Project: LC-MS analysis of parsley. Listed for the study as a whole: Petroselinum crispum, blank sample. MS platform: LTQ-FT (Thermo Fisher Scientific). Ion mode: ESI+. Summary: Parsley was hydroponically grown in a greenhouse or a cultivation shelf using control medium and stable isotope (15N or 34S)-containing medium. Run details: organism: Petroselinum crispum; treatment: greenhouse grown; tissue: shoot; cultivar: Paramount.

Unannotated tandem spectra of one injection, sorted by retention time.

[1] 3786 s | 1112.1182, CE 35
m/z	abundance [%]
375.7215	18
375.8427	14
380.7345	12
441.9873	47
552.4525	27
552.5931	13
581.5585	100
581.6635	15
613.5374	12
613.8848	22
613.9324	15
614.0980	12
638.4187	13
638.9501	18
816.7390	21
817.2101	14
849.9607	47
850.5770	17

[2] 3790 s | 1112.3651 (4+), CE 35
m/z	abundance [%]
356.4581	30
424.9091	19
425.0053	23
441.9889	34
505.2999	28
580.9938	17
581.5556	47
704.8816	48
796.3557	17
1004.4656	31
1104.9600	46
1197.0192	19
1518.3494	55
1518.8569	100
1546.0927	18
1570.3884	22
1584.6602	28
1662.3075	24

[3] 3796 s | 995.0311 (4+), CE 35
m/z	abundance [%]
307.1143	21
334.8490	43
356.4549	54
441.9939	35
442.1520	21
456.3178	26
502.2743	33
581.5784	100
614.7463	22
789.2754	45
849.9908	49
1104.9734	82
1296.0250	32
1380.7269	29
1541.7361	29
1991.9689	30
1994.7554	29
1995.7004	22

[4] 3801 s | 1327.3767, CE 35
m/z	abundance [%]
424.3766	29
441.9980	100
525.7054	35
525.9890	44
567.8378	36
567.9256	33
771.1654	38
771.3019	98
818.2028	38
819.1853	35
849.9762	92
920.2632	33
920.8070	89
1036.4413	77
1113.4753	68
1226.6654	36
1227.7048	34
1227.9044	36

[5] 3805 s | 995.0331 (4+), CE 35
m/z	abundance [%]
283.2562	23
315.7134	26
356.4444	27
425.0027	19
442.0067	38
481.6541	18
581.5730	100
650.0620	17
789.2778	37
867.5235	26
878.6260	16
1104.9662	50
1657.8569	17
1690.0728	33
1896.7958	27
1898.7881	16
1986.7102	16
1988.2574	52

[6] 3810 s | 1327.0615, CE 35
m/z	abundance [%]
414.0894	15
440.4449	16
440.4899	15
441.9914	50
508.6119	20
525.6443	13
552.3923	15
581.4094	13
581.5615	100
634.7579	20
653.8472	14
654.1532	14
920.8060	29
990.4021	18
990.9487	13
1104.9657	21
1193.8668	19
1195.0842	17

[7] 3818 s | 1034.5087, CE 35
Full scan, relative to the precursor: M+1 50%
m/z	abundance [%]
442.0173	19
451.9242	8
452.0648	10
500.8942	10
581.5837	52
581.6738	8
668.4131	7
673.2321	7
736.6209	9
849.9765	17
876.7362	8
894.2296	7
920.8403	16
921.0346	9
998.4909	45
1004.5079	17
1014.6412	9
1016.5047	100

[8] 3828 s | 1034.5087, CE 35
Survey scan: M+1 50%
m/z	abundance [%]
424.9900	43
433.3008	39
442.0175	74
480.3404	37
493.6906	46
526.0034	43
526.8161	42
581.6075	100
738.0588	38
751.4473	41
752.0650	59
752.1904	48
792.8911	42
793.0860	47
855.5679	41
1016.8784	41
1017.4940	91
1032.6283	37

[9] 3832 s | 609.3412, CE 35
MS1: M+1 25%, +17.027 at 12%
m/z	abundance [%]
276.2537	43
284.8112	29
311.9827	23
334.8418	26
343.1430	21
345.7727	27
363.7104	26
383.7440	28
387.9222	31
442.0237	47
513.4833	28
525.8733	27
525.9438	21
526.0635	25
526.1030	23
526.1769	100
542.4348	42
581.5576	77

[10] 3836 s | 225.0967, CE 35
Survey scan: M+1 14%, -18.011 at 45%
m/z	abundance [%]
54.0299	22
68.9256	36
73.8759	29
77.9403	24
77.9447	26
85.0027	22
88.0555	28
108.0957	47
142.0358	22
153.0060	48
166.0400	29
166.0697	29
179.0618	34
179.0702	30
179.1058	57
207.1010	48
207.1388	53
209.0294	100

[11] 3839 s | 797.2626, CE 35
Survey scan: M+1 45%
m/z	abundance [%]
271.0602	100
313.0710	5
621.2360	3
629.2056	4
647.2148	18
665.2247	66

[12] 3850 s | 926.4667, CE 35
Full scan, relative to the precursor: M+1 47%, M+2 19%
m/z	abundance [%]
643.3970	9
675.3663	12
746.4073	8
764.4160	100
788.4177	6
890.4519	4

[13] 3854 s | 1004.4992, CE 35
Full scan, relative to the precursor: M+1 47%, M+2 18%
m/z	abundance [%]
334.8581	17
415.0599	8
415.1432	9
441.9519	7
442.0096	28
449.8404	9
502.2370	7
502.2856	16
611.5602	11
649.9068	7
685.3579	11
688.5791	8
688.8568	7
737.0812	9
827.8625	9
828.8062	9
940.7591	9
986.4927	100

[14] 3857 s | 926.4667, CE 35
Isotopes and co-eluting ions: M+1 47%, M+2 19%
m/z	abundance [%]
643.3972	12
644.4021	4
675.3693	18
676.3738	6
746.4075	9
747.4075	3
764.4168	100
765.4218	33
788.4177	4
872.4431	3
890.4512	4
926.4718	3

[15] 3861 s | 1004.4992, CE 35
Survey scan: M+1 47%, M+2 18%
m/z	abundance [%]
334.8534	19
395.3517	10
407.6692	8
441.9961	19
480.4117	13
501.7635	9
502.2662	21
552.4727	13
647.5139	9
651.8157	10
652.1456	8
692.1077	8
702.4025	10
789.2737	26
849.9844	17
866.7785	9
986.4926	100
987.5110	27

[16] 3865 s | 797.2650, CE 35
m/z	abundance [%]
208.7892	13
230.2203	8
271.0601	100
271.1358	9
272.0634	34
296.7284	9
315.7138	9
334.1367	10
359.9056	13
409.2772	12
552.2706	8
552.5093	35
581.2518	9
622.2277	16
662.3965	11
665.2355	16
666.2265	51
699.6963	9

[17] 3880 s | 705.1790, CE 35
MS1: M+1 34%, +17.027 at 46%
m/z	abundance [%]
182.0607	25
199.0674	46
308.9025	23
327.1956	23
334.8350	47
334.8495	36
367.7107	32
401.4801	33
428.8776	24
438.7068	34
438.7517	27
441.9207	22
441.9897	100
442.0700	32
584.0075	27
584.1562	25
613.1768	24
613.3635	28

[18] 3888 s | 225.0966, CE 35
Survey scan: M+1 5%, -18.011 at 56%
m/z	abundance [%]
51.9534	26
64.0675	17
72.0410	18
81.0126	19
83.0759	17
83.0781	20
142.1047	18
155.1191	17
155.1327	21
165.0813	19
165.0909	21
183.9617	81
201.1011	18
207.0658	41
207.1012	39
207.1382	75
207.1562	35
209.0296	100

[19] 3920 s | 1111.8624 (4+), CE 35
m/z	abundance [%]
356.4630	51
432.6565	35
441.9894	44
442.0293	62
526.1683	86
704.9091	81
856.5228	39
1003.8185	33
1004.5609	83
1130.1332	35
1141.2607	34
1518.4279	36
1518.8641	85
1682.1552	52
1727.1211	39
1983.0679	42
1988.1477	100
1991.9023	88

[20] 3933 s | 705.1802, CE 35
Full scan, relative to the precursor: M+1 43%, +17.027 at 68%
m/z	abundance [%]
203.7674	23
203.7726	25
270.3209	25
334.8503	77
396.2136	34
396.6994	23
396.8271	54
449.4692	24
470.2928	32
480.4876	39
502.2737	100
526.0995	28
541.4755	25
629.7281	27
630.0417	30
690.2104	23
690.5020	30
690.7297	25

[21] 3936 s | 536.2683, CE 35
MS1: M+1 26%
m/z	abundance [%]
354.2101	7
372.2208	100
390.2315	3

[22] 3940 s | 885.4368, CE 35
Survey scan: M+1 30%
m/z	abundance [%]
278.0547	35
334.8530	100
425.7492	34
425.8946	28
426.3134	42
432.7803	38
441.8893	39
442.0020	79
525.0695	29
591.9283	36
592.1949	29
675.4525	45
690.3360	30
768.0640	41
787.1064	31
787.2722	27
787.6495	28
787.9733	40

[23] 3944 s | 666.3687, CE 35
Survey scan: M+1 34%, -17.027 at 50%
m/z	abundance [%]
193.8234	18
252.7339	28
315.7421	39
334.8693	43
334.8855	39
409.3084	23
430.6815	18
442.0262	52
525.8669	20
525.9196	24
526.2122	100
630.2288	30
630.4173	28
631.2261	22
642.6854	30
649.6884	19

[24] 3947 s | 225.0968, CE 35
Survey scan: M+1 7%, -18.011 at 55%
m/z	abundance [%]
60.0558	26
63.0645	28
73.9623	34
90.9787	34
103.0698	43
119.0894	46
132.8852	27
142.9654	27
183.9619	65
190.8633	27
190.8812	26
207.0652	57
207.1017	71
207.1138	34
207.1381	80
209.0176	37
209.0298	100
222.1601	27

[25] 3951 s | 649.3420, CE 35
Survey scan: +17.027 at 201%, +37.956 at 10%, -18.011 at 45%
m/z	abundance [%]
182.1241	18
182.1503	21
206.9705	17
296.1975	20
300.3251	19
301.9265	24
301.9528	21
393.8358	25
441.7780	29
442.0258	100
480.2943	19
489.2545	21
495.7764	28
496.1646	26
534.4577	30
552.4540	19
616.9286	23
633.2911	22

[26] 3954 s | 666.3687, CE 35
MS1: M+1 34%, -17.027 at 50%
m/z	abundance [%]
177.0640	22
177.0996	23
207.0519	22
208.2345	26
315.7415	49
348.3576	27
370.7505	30
370.8454	28
373.2291	37
373.3136	36
381.0961	36
383.0704	20
413.1658	20
442.0450	100
455.3523	69
526.1874	29
559.0267	21
567.4302	43

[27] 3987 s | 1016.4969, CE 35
m/z	abundance [%]
308.0912	37
375.2568	4
406.2995	4
425.0182	6
442.0201	14
611.3895	4
707.3960	7
789.3088	5
836.4402	22
845.9877	6
850.0258	12
852.4472	4
854.4476	100
884.7251	4
887.4604	21
920.8591	6
941.4745	6
998.4951	15

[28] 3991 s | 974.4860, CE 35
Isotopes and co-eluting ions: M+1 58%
m/z	abundance [%]
255.8270	5
255.9041	6
334.8620	11
334.9196	4
374.2045	4
374.2752	5
506.9520	5
526.3112	4
665.3842	42
683.3940	25
736.4557	4
794.4263	14
805.1964	7
811.1778	4
812.4379	100
845.4616	11
845.7457	5
920.8405	10

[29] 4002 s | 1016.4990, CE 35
m/z	abundance [%]
308.0906	64
334.8513	23
349.7073	12
420.4573	12
425.0002	19
441.9979	25
461.8399	15
598.3744	15
725.4041	31
788.8165	15
789.2757	25
849.9757	39
850.6980	13
851.3450	12
854.4518	100
855.4560	55
887.4763	24
947.9535	13

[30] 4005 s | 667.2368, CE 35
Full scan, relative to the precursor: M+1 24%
m/z	abundance [%]
182.9932	68
207.9852	48
334.8548	79
401.9676	40
424.9967	51
425.1262	45
433.1840	48
442.0070	100
442.2072	44
478.3201	40
504.6019	52
504.8419	44
504.9315	41
526.2207	41
567.2197	45
581.6128	49
660.4708	41
660.6364	54

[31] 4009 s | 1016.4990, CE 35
m/z	abundance [%]
280.9483	37
334.8620	62
442.0171	100
592.7125	26
593.3239	28
645.0834	22
667.3845	28
667.4483	29
667.5577	26
690.0775	31
729.7623	28
736.1687	29
856.4598	98
903.5501	33
903.6917	27
920.8425	54
921.5025	29
987.3273	27

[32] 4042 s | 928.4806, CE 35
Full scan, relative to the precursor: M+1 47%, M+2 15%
m/z	abundance [%]
265.7945	5
334.8530	4
422.8032	4
442.0150	7
472.7203	4
480.4646	4
542.2969	3
542.7472	4
614.0191	4
628.1703	4
645.4136	12
690.6378	16
690.7333	5
736.6865	11
748.4243	8
766.1740	3
766.4329	100
795.3186	7

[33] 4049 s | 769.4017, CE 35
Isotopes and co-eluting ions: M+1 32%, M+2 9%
m/z	abundance [%]
226.8742	23
249.8606	22
263.1113	24
311.9063	18
442.0162	49
485.8291	21
486.0008	23
502.2863	46
514.1038	20
525.9811	21
526.2335	33
600.0051	20
602.1196	20
607.3543	38
615.7858	18
642.7646	18
650.4560	19
736.6898	100

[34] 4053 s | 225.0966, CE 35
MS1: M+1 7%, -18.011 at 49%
m/z	abundance [%]
72.0797	27
72.0818	28
79.0522	43
79.9454	27
82.0498	43
84.8652	31
88.8989	30
115.0032	26
168.9994	28
180.1434	27
183.9610	61
194.0827	29
194.1261	29
207.0654	46
207.1016	61
207.1380	100
209.0295	81
209.2179	26

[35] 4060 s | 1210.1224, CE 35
m/z	abundance [%]
334.8748	66
409.1523	24
428.3400	26
441.8753	26
441.9181	21
442.0327	100
454.3904	25
479.7079	23
591.3323	22
591.7169	26
608.4866	23
620.7579	22
736.7129	97
788.3400	21
789.3271	26
850.0520	52
1004.5819	50
1105.0576	64

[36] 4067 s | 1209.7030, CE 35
m/z	abundance [%]
383.9132	27
404.3403	23
404.4720	24
480.3189	23
526.0377	31
537.7811	24
649.5970	42
649.7546	27
690.6436	100
695.5568	26
736.6774	95
850.0196	62
862.4702	29
1082.3250	26
1105.0223	81
1112.6804	25
1113.4803	23
1119.6772	27

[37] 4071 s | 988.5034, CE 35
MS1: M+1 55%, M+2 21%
m/z	abundance [%]
442.0203	4
661.3954	4
679.3992	49
690.6500	7
697.4114	14
808.4435	10
826.4552	100
827.4558	15
841.4612	8
850.0247	5
859.4755	6
970.4960	3

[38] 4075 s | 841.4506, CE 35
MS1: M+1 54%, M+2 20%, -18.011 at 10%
m/z	abundance [%]
590.3526	30
661.3903	7
679.3997	100
690.6528	3
736.6922	3
787.4221	4

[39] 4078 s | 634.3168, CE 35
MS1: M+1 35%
m/z	abundance [%]
260.7607	14
265.0139	17
310.9502	14
311.0367	15
315.7305	34
334.8620	23
359.2041	50
367.2753	18
425.1733	15
449.8217	17
450.2472	14
450.3483	15
458.1098	15
505.2726	100
593.9423	23
598.7733	15
613.9119	16
617.1370	15

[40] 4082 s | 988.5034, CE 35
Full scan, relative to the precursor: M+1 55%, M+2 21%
m/z	abundance [%]
334.8575	10
380.8169	10
425.0190	14
442.0167	30
446.3823	21
452.3819	14
502.2904	31
511.8855	11
511.9424	9
690.6354	43
736.6837	25
778.1744	11
778.7495	10
827.4581	25
828.4586	100
850.0159	32
850.2296	10
871.9425	10

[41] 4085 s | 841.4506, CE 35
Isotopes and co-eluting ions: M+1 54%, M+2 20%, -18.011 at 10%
m/z	abundance [%]
287.8810	30
292.0096	33
306.9579	54
334.8615	75
345.0425	29
345.1233	32
393.9825	39
394.6559	72
454.0839	37
460.4334	30
469.1664	27
522.8189	34
536.2950	33
549.8535	31
690.6404	92
736.0242	47
736.2467	35
736.6753	100

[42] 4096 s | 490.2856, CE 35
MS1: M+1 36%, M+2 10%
m/z	abundance [%]
365.1994	100

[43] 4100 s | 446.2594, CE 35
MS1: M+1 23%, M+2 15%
m/z	abundance [%]
321.1732	100
411.2227	6
442.0205	5

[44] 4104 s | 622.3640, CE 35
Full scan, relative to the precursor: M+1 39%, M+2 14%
m/z	abundance [%]
191.0738	4
235.0998	6
334.8547	5
442.0038	7
455.2329	4
497.2787	100

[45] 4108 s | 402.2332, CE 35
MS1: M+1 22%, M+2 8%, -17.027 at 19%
m/z	abundance [%]
125.0440	61
127.0865	87
172.9950	43
185.1054	42
185.2394	41
195.0238	59
209.7720	54
215.2047	44
215.2156	48
219.8796	50
236.8031	72
245.7686	55
248.2815	48
310.9351	43
311.1099	52
315.7186	100
352.2423	65
391.2974	52

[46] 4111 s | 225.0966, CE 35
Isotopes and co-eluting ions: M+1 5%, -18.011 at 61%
m/z	abundance [%]
74.9504	22
75.0517	29
80.9276	34
89.9042	34
96.0875	23
96.9113	29
99.0258	26
110.9951	32
120.8393	34
137.1734	26
153.8747	26
160.8003	29
207.0643	44
207.1030	23
207.1386	72
209.0297	100
209.7776	24
213.7734	28

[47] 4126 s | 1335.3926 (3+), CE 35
m/z	abundance [%]
356.4697	47
416.5389	24
416.7195	27
417.4239	23
442.0160	56
508.3395	27
690.6498	100
716.9081	29
736.6895	90
920.8743	52
952.7622	24
953.1601	25
1017.7022	29
1227.8363	43
1233.7496	43
1526.1194	25
1535.3505	28
1991.6584	50

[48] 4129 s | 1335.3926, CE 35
m/z	abundance [%]
442.0061	32
454.5531	23
480.4159	30
502.2833	50
545.2490	18
585.2785	27
597.8842	20
629.8586	18
686.8635	17
687.0054	18
690.6330	100
849.9984	49
934.6125	18
1024.1848	18
1220.8148	19
1221.2144	20
1221.3718	18
1326.8447	18

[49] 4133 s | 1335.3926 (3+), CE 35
m/z	abundance [%]
401.6020	28
425.0086	55
455.4328	21
552.4050	21
552.6016	22
605.7315	22
690.6544	70
736.6674	100
809.9702	23
849.9915	91
976.5877	23
1460.6022	28
1461.1454	25
1485.5380	21
1518.0417	60
1981.9940	21
1984.0833	33
1988.1583	53

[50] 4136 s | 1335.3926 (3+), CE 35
m/z	abundance [%]
441.9890	59
502.2659	52
641.1429	35
690.5997	100
736.6451	45
789.2599	45
848.0421	25
981.0693	27
981.3803	29
1104.9346	71
1690.0685	28
1761.0610	32
1771.3348	24
1771.9484	29
1841.5430	65
1985.6698	25
1988.1731	56
1991.8557	37

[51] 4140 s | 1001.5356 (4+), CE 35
m/z	abundance [%]
311.3811	37
477.2035	39
502.2149	38
502.2683	100
566.7311	34
581.8037	34
690.6347	83
736.6632	70
843.5818	42
850.0026	72
920.8145	80
1051.9896	43
1104.9382	78
1493.6678	37
1494.1556	33
1859.3379	71
1860.6033	46
1988.4912	81

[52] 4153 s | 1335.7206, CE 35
m/z	abundance [%]
480.2697	19
502.2859	26
526.1826	73
544.9260	20
545.1437	20
554.2751	21
554.4835	19
595.3039	20
613.8630	20
614.0646	19
690.6331	96
714.0911	22
736.6747	100
762.7397	20
854.2869	27
890.3100	23
920.8521	47
1107.5725	22

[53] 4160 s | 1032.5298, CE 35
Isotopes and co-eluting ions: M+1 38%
m/z	abundance [%]
299.2216	19
356.4247	18
399.3136	18
399.3680	22
442.0180	100
516.8130	21
557.9894	23
578.2639	23
690.6490	78
736.7026	27
926.2411	30
968.8364	20
969.2587	27
1004.5691	63
1014.5154	82
1022.7585	39
1023.5433	24

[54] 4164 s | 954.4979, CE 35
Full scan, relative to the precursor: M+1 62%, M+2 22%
m/z	abundance [%]
671.4280	10
703.4007	13
774.4393	8
792.4483	100
816.4482	3
900.4773	3

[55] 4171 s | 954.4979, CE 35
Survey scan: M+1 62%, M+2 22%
m/z	abundance [%]
502.2877	3
671.4168	4
690.6493	7
704.4044	9
736.6831	5
775.4473	8
792.4465	20
793.4518	100
850.0234	6
901.4650	4
919.4858	4

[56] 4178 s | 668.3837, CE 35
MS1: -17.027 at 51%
m/z	abundance [%]
195.7683	34
195.7908	24
246.1225	31
246.1607	39
366.0564	34
366.1346	45
366.2592	25
368.4477	25
433.3170	34
442.0119	100
449.8688	28
475.0221	25
480.2735	22
526.2839	32
534.6339	27
581.3137	29
581.7986	23

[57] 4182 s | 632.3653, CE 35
m/z	abundance [%]
187.7996	4
227.1285	4
249.7463	5
323.6608	4
334.8447	10
399.7708	4
417.1786	4
417.2631	11
434.4749	4
435.2751	100
441.9928	15
460.4013	7
552.6119	4
557.3538	4
579.3186	65
581.4174	5
589.5737	4
614.0214	4

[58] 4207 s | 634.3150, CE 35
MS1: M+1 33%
m/z	abundance [%]
209.0633	6
238.0540	4
295.0747	3
313.0854	9
359.2047	53
385.2200	14
402.2467	18
413.2157	3
441.9980	5
488.2470	11
505.2746	100
559.2841	9

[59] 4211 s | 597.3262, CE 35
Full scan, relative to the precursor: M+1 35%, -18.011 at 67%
m/z	abundance [%]
199.8927	63
215.9645	26
215.9779	25
343.7487	32
402.8128	35
419.3091	31
424.9998	76
430.7687	45
433.0544	100
439.9307	26
441.8116	40
441.9975	98
460.4214	41
460.5494	26
500.2043	45
502.4067	35
508.0786	26
534.2926	36

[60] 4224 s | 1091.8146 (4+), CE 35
m/z	abundance [%]
356.4583	34
441.9900	60
552.5316	33
584.3671	25
690.6185	100
736.6663	56
849.9865	48
946.6758	27
1119.9957	28
1193.7070	20
1379.7599	30
1381.1862	78
1395.9330	31
1488.2218	23
1801.7083	21
1841.6141	37
1844.2465	22
1888.9385	22

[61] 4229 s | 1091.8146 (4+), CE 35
m/z	abundance [%]
334.8456	52
356.4462	78
412.4153	29
441.9919	72
690.5936	90
695.9565	31
736.6370	83
849.9698	55
1004.5082	44
1030.2922	39
1261.9962	34
1273.7833	28
1381.1801	100
1541.8947	47
1640.9559	29
1787.8940	44
1988.7050	48
1991.6414	57

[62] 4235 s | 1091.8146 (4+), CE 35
m/z	abundance [%]
299.1630	24
334.8462	38
356.4604	39
435.6557	22
494.7349	26
595.8563	22
649.6873	23
690.6193	100
736.6844	52
954.2358	27
955.1618	28
987.0146	35
1004.5006	47
1268.8893	28
1381.2484	57
1841.6504	47
1867.2734	32
1992.0881	49

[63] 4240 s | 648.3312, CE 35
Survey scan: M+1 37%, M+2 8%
m/z	abundance [%]
223.0789	10
315.1014	4
327.1018	5
341.2481	10
373.2201	62
399.2365	7
416.2629	13
502.2655	4
519.2903	100
573.3013	7

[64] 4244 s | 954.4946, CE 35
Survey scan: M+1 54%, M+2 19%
m/z	abundance [%]
703.4014	9
736.6605	3
774.4407	7
792.4481	100
816.4533	3

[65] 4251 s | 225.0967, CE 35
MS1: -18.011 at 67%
m/z	abundance [%]
56.9096	6
81.9740	4
136.8643	5
150.9760	5
164.0030	6
169.0860	100
176.9090	5
177.0818	8
179.0898	9
183.1177	15
189.0277	8
190.1421	4
190.1476	4
207.1029	4
207.1549	5
209.0294	71
213.1239	4
213.1558	5

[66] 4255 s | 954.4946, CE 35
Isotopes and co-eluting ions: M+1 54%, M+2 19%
m/z	abundance [%]
266.7206	14
325.2011	11
334.8561	20
361.3254	12
425.0113	16
442.0108	41
525.9379	8
581.8417	9
599.1667	11
645.1696	11
736.6620	18
769.4625	9
769.7210	9
789.3092	19
793.4512	100
794.1920	10
850.0079	28
952.9806	9

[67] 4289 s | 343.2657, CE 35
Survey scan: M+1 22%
m/z	abundance [%]
94.8905	4
177.9731	3
228.2578	3
240.2224	5
247.2437	5
248.2461	6
307.2441	6
324.2437	27
324.3255	3
325.1602	3
325.2561	100

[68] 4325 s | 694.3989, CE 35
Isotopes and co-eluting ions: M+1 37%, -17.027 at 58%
m/z	abundance [%]
190.1002	23
202.7790	17
289.1185	19
289.2347	19
380.9429	23
389.7269	17
480.5080	22
500.7963	20
555.1623	25
576.1681	19
579.9628	20
580.2358	18
611.6819	23
667.4020	16
667.5325	19
683.3323	19
683.5219	16
690.6371	100

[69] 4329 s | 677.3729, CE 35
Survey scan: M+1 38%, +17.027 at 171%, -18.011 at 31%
m/z	abundance [%]
194.7702	29
200.2247	29
230.2181	32
230.2492	35
253.9011	29
293.9336	34
297.7001	36
334.8598	100
442.0162	65
479.0416	52
502.2837	78
516.2037	29
518.9382	34
526.0061	33
540.7905	35
559.9315	56
649.5739	29
667.0096	29

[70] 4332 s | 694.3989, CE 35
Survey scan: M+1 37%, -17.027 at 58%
m/z	abundance [%]
208.0767	7
226.9180	7
306.9552	9
316.8391	9
334.8718	14
353.2705	30
410.4958	9
456.2338	8
457.8216	10
475.1710	8
497.3118	100
502.3060	13
515.3215	34
515.5375	8
529.8306	7
581.6367	11
659.3638	60
690.6485	30

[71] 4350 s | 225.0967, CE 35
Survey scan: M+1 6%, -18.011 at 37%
m/z	abundance [%]
51.9211	40
79.9651	42
87.8916	47
93.9347	39
93.9437	32
99.1113	40
99.1195	49
167.8764	39
167.8839	32
183.1169	90
183.9618	100
197.1088	33
199.0475	44
199.0738	33
207.1012	92
207.1378	91
209.0293	100
209.0473	34

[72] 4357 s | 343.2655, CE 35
m/z	abundance [%]
130.0569	3
233.2776	3
314.3421	9
324.2017	6
324.2437	28
325.2255	3
325.2563	100
334.8401	5

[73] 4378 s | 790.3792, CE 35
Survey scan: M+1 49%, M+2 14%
m/z	abundance [%]
230.2215	32
381.2252	30
401.2365	27
401.3141	27
442.0215	97
460.3880	29
504.9173	36
610.5663	30
610.9974	38
628.9064	35
654.3943	41
660.9003	39
690.6489	65
736.6819	100
760.8513	33
761.3267	32
761.9181	28
782.4451	29

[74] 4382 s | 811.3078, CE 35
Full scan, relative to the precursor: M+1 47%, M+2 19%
m/z	abundance [%]
257.1585	21
306.9559	36
316.3582	25
326.0747	21
334.8628	46
425.0189	55
437.4957	24
442.0201	72
480.3450	22
507.2777	21
526.6310	31
541.1446	20
556.2708	25
599.7857	30
613.9818	23
614.5886	21
690.6409	54
736.6890	100
